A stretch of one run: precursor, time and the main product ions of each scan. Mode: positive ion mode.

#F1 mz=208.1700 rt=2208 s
strong (>30%): 208.170
weak (<5%): 166.125 190.122 166.159

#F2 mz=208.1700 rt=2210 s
strong (>30%): 166.210 190.126 191.088 148.993 167.030
medium (5-30%): 200.045 180.226 148.176 139.012 151.189 187.020 192.011 113.039 132.159 163.093 180.856 150.013
weak (<5%): 125.147 152.166

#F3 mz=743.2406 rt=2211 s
strong (>30%): 725.613 683.618
medium (5-30%): 645.154 726.802 707.594 655.645 658.254 645.963 685.009 708.791 657.401 701.233 458.988 713.052 400.348 656.268 665.764 682.306 729.171 652.219 715.501 611.606 486.337 687.584 685.741 461.492 388.734 537.814 663.432 437.719 641.803 607.555 460.386 699.997 427.322 589.594

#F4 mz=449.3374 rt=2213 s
strong (>30%): 431.445 432.333
medium (5-30%): 389.417 433.163 413.504 403.371 390.235 365.050 290.327 393.689 375.329 294.160 141.085 407.476
weak (<5%): 371.257 306.034 391.309 363.005 233.053 421.308 151.138 349.786 113.100 383.722 229.270 297.164 388.706 405.401 331.218 291.295 289.175 362.335 372.211 364.040 253.204 444.099

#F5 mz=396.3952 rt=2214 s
strong (>30%): 128.954 123.117 109.101 92.888 141.910 111.943 260.821 368.686 301.934 370.062

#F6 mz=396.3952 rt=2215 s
strong (>30%): 378.370 379.327
medium (5-30%): 336.243 337.314 338.293 351.385 353.195 149.197 359.747 361.408 309.259 350.318 321.316 227.286 268.221 123.135 310.743 333.194 241.175 264.267 250.289
weak (<5%): 356.166 354.241 368.322 109.130 261.315 285.297 298.204 186.139 208.041 352.208 370.269 267.294 271.253 334.290 249.264

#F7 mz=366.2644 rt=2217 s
strong (>30%): 349.361 309.195
medium (5-30%): 331.315 306.265 308.200 321.276 307.233 123.116 320.383 340.312 137.033 279.281 178.131 335.316 330.395 204.222 290.966 325.285 261.292
weak (<5%): 305.181 266.129 347.807 323.143 237.219 300.225 235.223 292.842 97.119 197.137 310.794 158.168 256.299

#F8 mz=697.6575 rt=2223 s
strong (>30%): 599.750 680.499 679.543 600.698
medium (5-30%): 577.681 638.529 637.408 662.546 578.702 361.129 360.275 612.450 681.451 639.419 573.712 661.675 654.421 495.495 309.242 562.311 689.024 595.307 340.242 614.942 497.425 305.338 616.318 367.286 653.528 435.451 412.895 624.836 389.388 613.302 650.377 505.702

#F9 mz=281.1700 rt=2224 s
strong (>30%): 207.122 263.293 206.133 205.066
medium (5-30%): 151.157 235.243 149.059 245.302 264.235 150.140 207.984
weak (<5%): 165.180 219.229 163.213 183.171 179.215 97.080 217.239 249.310 181.149 209.063 126.020 135.170

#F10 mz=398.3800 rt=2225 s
strong (>30%): 299.153 338.365 381.343 380.301
medium (5-30%): 255.178 199.118 339.212 227.176 362.317 363.339 353.368 325.281 128.136 321.167 382.358 355.275
weak (<5%): 267.242 271.258 293.163 251.150 345.418 269.302 340.398 297.250 324.344 111.129 299.859 312.258 191.108 360.917 310.360 295.326 165.199 369.369 311.196 229.284

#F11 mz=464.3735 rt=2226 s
strong (>30%): 419.402 447.455
medium (5-30%): 404.344 446.503 418.787
weak (<5%): 405.458 403.324 401.355 391.189 422.371 406.437 448.384 402.435 171.156 379.039 429.357 420.440

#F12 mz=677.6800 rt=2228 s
strong (>30%): 339.400 340.397 338.368
medium (5-30%): 661.655
weak (<5%): 659.448 660.690 617.638 619.636 304.363 668.955 618.463 642.475 631.570

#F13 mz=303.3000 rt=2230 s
strong (>30%): 149.121 135.097 163.165 177.201 219.256 233.279 191.204 247.294 121.081 205.172
medium (5-30%): 123.135 221.233 109.114 95.128 81.102 261.288 179.159 137.133 193.207 275.314 151.197 107.104 83.106 285.293 235.219
weak (<5%): 125.113 85.093 220.041 221.887 257.305 205.790 192.056 153.198 189.196 258.111

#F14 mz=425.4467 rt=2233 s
strong (>30%): 407.431 408.342
medium (5-30%): 365.218 367.333 366.328 251.186 295.324 293.245 337.293 351.398 195.137 383.337 380.881 409.383 326.381 281.316 338.343 253.150 368.169 391.260 163.974 340.422 341.401 323.281
weak (<5%): 289.857 325.251 197.072 389.410 352.383 321.283 390.434 397.299 250.102 111.086 270.255 219.049

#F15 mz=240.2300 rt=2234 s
strong (>30%): 223.167 205.260 222.222
medium (5-30%): 180.159 181.177 223.769 198.149 182.165 100.129 169.145 142.171
weak (<5%): 195.156 170.148 109.069 135.168 141.088 184.185 183.222 128.141 113.928 97.125 178.184 153.105 123.156 213.154 231.172 212.122 122.116 200.044 149.188 166.204 124.014 155.201 199.255

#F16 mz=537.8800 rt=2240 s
strong (>30%): 419.852 478.865 322.914
medium (5-30%): 360.839 304.904 301.058 149.045 263.901 299.062 453.857 281.051 435.846 417.033 394.844 283.048 300.062 436.855
weak (<5%): 281.911 346.973 167.056 282.051 151.041 376.832 361.023 416.036 437.859 344.976 343.014 150.044 221.085 264.910 239.094 418.839 95.085 223.069 359.032

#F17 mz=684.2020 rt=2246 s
strong (>30%): 359.028 341.018 355.070 221.084 429.088 149.045
medium (5-30%): 225.043 285.009 239.095 299.062 400.985 281.051 167.056 223.063 475.003
weak (<5%): 418.993 266.998 207.032 324.983 489.055 415.036 364.792 295.103 569.406 209.012 342.996 460.735 326.960 568.100 600.382 341.734 264.046 527.055 130.005 154.856 458.316

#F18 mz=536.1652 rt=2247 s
strong (>30%): 299.062 281.051 149.045 344.976
medium (5-30%): 415.036 167.055 359.028 221.084 341.018 326.966 223.064 225.043 417.857
weak (<5%): 239.094 147.066 355.069 193.049 358.847 324.987 320.920 451.860 283.029 476.872 302.909 322.910 261.904

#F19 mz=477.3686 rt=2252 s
strong (>30%): 460.423 459.406
medium (5-30%): 419.214 417.185 403.310 392.978 441.417 418.308 435.267 434.022 420.215 432.904 431.295 357.244 341.337 442.337 443.418 373.227
weak (<5%): 269.266 469.312 349.344 445.354 395.397 391.659 168.110 389.325 323.399 380.166 358.156 165.168 401.132 263.299 461.531 413.461 249.178 307.318

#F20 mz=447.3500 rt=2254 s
strong (>30%): 289.139 141.062 307.222 431.212
medium (5-30%): 429.406 430.245 387.008 438.992 389.864 370.121
weak (<5%): 362.832 411.282 195.185 387.770 321.163 141.868 149.052 412.497 139.136 361.336 167.052 405.415 404.180 287.162 177.112 341.325 353.331 151.106 393.423 401.651 122.900 311.135 359.284 371.195 339.182 301.680

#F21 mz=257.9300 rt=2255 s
strong (>30%): 241.228
medium (5-30%): 181.077 198.207 217.139 213.119 230.079 195.153
weak (<5%): 186.114 223.162 216.245 139.008 223.796 199.162 200.059 159.985 201.964 184.084 255.976 226.268 159.193 166.211 175.987 87.114 126.107 123.126 83.002

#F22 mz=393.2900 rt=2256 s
strong (>30%): 375.360 281.233 280.251 150.127 149.095 113.148 151.122
medium (5-30%): 376.437 333.077 279.151 262.294 168.136 169.077 357.353 335.260 155.129 263.235 352.203 261.294 336.331 358.328 347.346 351.304 239.297
weak (<5%): 363.655 384.240 349.414 309.196 361.359 183.131 267.214 377.293 333.969 277.329 316.393 137.933

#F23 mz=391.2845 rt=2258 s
strong (>30%): 279.194 149.043 113.109
medium (5-30%): 261.099 167.045 71.096
weak (<5%): 277.725 279.953

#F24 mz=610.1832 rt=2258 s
strong (>30%): 355.070
medium (5-30%): 285.009 221.084 299.062 149.045 281.051 239.095 400.984 415.037 418.994
weak (<5%): 344.976 283.263 266.999 167.055 225.043 489.055 339.040 373.082 359.026 371.100 326.963

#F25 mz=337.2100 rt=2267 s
strong (>30%): 319.279 277.334
medium (5-30%): 320.321 279.347 295.313 301.368 293.026 263.312 219.195 217.199 235.205 281.307
weak (<5%): 123.155 280.308 292.246 175.144 111.022 321.309 309.375 135.177 179.180 165.056 161.181 116.094 221.274 138.102 247.212 164.053 211.205 243.171 199.171 296.191 171.213 261.281 259.275 286.290

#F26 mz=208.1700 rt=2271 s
strong (>30%): 191.209 167.017 149.118 133.160
medium (5-30%): 148.196 164.020 161.816 171.216 193.194 134.952 151.115 150.193 168.015
weak (<5%): 201.107

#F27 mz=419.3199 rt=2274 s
strong (>30%): 275.107 127.085 293.198
medium (5-30%): 149.029 401.369 261.134 289.139
weak (<5%): 402.297 141.166 167.008 359.071 273.143 307.344 127.838 294.109

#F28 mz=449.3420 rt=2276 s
strong (>30%): 431.498 432.360
medium (5-30%): 389.258 413.272 361.298 433.310 290.253 391.033 365.259 440.818 291.214 405.242 264.858 309.333 151.173
weak (<5%): 414.179 364.301 331.081 429.024 421.451 371.251 345.347 393.395 392.680 435.203 391.743 229.285 164.957 335.919 250.018 227.074 408.250 394.024 305.366 329.410 307.237

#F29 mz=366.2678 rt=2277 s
strong (>30%): 349.351 309.251
medium (5-30%): 306.221 307.078 279.270 324.366 340.192 330.320 281.251 265.272 323.303 149.069 269.101
weak (<5%): 122.993 325.302 263.903 153.124 228.169 313.371 308.208 181.157 193.120 167.157 239.243 204.126 205.117 253.229 163.190 312.039 182.115 282.137 113.077 126.111 100.118 251.206 277.331

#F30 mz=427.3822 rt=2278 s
strong (>30%): 269.245
medium (5-30%): 315.163 287.284 409.389 410.325 129.094 185.152 343.282 367.143 203.181
weak (<5%): 329.112 368.031 383.432 315.900 251.240 353.413 369.283 324.390 323.230 111.097 325.256 395.420 307.013 391.927 393.298 295.298 349.266 250.218 209.137 283.284 370.068 339.336 309.377 291.219 164.119 239.233

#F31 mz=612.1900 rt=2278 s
strong (>30%): 357.068 285.010 287.007 149.045 221.084 355.070 299.061 356.071 239.095 286.009 301.059 402.981
medium (5-30%): 223.081 283.048 281.050 420.995 167.055 151.042 283.263 222.085 241.090 417.033 400.983 282.052 267.000 284.267 344.973 346.973 300.062 401.988 150.043 240.095 268.994 345.977
weak (<5%): 229.966 227.031

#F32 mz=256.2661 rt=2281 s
strong (>30%): 238.247 239.251 196.224
medium (5-30%): 214.203 197.197 215.082 210.207 156.177 199.190 183.120
weak (<5%): 185.151 194.244 98.980 203.117 221.124 72.098 159.953 131.103 167.185 127.859 111.039 114.072 215.911 208.774 226.182 212.182 177.135 157.101 154.191 205.197 158.104 115.079 125.139 198.189 129.166

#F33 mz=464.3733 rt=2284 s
strong (>30%): 419.359
medium (5-30%): 447.323 446.506
weak (<5%): 418.109 404.463 406.277 379.014 405.325 423.416 359.223 429.265 171.174 403.494

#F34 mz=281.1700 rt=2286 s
strong (>30%): 207.102 263.250 206.088
medium (5-30%): 205.057 221.235 151.028 150.113 245.253 264.260 149.154
weak (<5%): 239.180 235.093 197.010 223.169 246.182 193.243 168.942 225.212 238.184 123.093 167.193 141.132 182.235 95.112 217.256 209.258 237.206 177.171 153.026 179.185 175.158

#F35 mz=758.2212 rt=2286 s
strong (>30%): 184.073 299.062 281.051 359.028 149.045
medium (5-30%): 415.036 341.017 221.084 355.070 225.042 239.094 344.976 167.055 285.010
weak (<5%): 429.088 223.064 326.969 125.000 492.269 148.811 399.407 128.173 392.410 735.447 125.131 401.089 298.047 98.885

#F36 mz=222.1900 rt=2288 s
strong (>30%): 205.141 204.205 164.187 166.115 162.121 207.112
medium (5-30%): 180.207 194.223 177.222 176.206 222.186 158.091 96.039 122.091 178.050 187.084 206.061 180.866 125.110 141.085
weak (<5%): 185.929 137.931 112.131 146.030 104.051

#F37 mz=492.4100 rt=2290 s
strong (>30%): 475.301 447.403 474.312 484.225
medium (5-30%): 433.244 483.563 432.343 456.372 446.491 434.298 270.168 449.048 335.289 448.319 405.268 407.115 450.547 357.191 373.233 289.259 476.154 411.280 305.176 319.034 352.259 333.378 341.400 385.234 408.163 416.393
weak (<5%): 285.303 417.468 440.298 431.165 262.244 430.205

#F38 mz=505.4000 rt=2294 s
strong (>30%): 487.475 488.415
medium (5-30%): 496.830 445.310 447.346 461.484 446.406 448.413 497.531 369.134 417.358 375.314 283.116 431.441 387.795 460.383
weak (<5%): 463.470 442.201 357.312 451.522 282.160 405.870 421.173 318.280 453.898 469.427 499.556 471.289 273.923 429.199 419.985 197.224 287.309 464.546 299.145 319.316

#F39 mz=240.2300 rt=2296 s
strong (>30%): 180.188 222.245 223.125 195.207 198.168
medium (5-30%): 100.123 181.228 155.965 182.210 141.181 170.218 169.153 206.251 183.155 196.150 164.204 166.182 136.163 114.124 198.879 123.010 152.132 205.223 167.115 125.155 163.098 89.096
weak (<5%): 204.168 85.094 165.080 137.122 139.037 225.106 211.180 86.109 213.185

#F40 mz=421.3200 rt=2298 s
strong (>30%): 403.376 277.203 276.127
medium (5-30%): 309.255 127.100 404.308 295.254 361.330 128.106 275.165 379.317 155.019 363.096 376.435 385.430 364.433 362.107 350.352 337.199 301.136 291.121 294.282 129.129 351.353 339.217 308.029 265.310 377.313
weak (<5%): 293.271 321.144 244.253 336.184 355.420 205.220 149.093 239.224

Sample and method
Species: Mus musculus; MERS coronavirus
Mass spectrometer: LTQ Orbitrap Velos
Preparation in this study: MPLEx chloroform/methanol extraction of lung homogenate; lipid (organic) phase analysed by LC-MS/MS on an LTQ Orbitrap Velos, positive mode, HSS T3 column.
Sample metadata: dose: 5x10^4 pfu; method: lipidomics LC-MS/MS positive mode, LTQ Orbitrap Velos, HSS T3; time: day 7; material: lung; strain: C57BL/6J-hDPP4; treatment: icMERS-CoV MA1 infection, 5x10^4 pfu
Study: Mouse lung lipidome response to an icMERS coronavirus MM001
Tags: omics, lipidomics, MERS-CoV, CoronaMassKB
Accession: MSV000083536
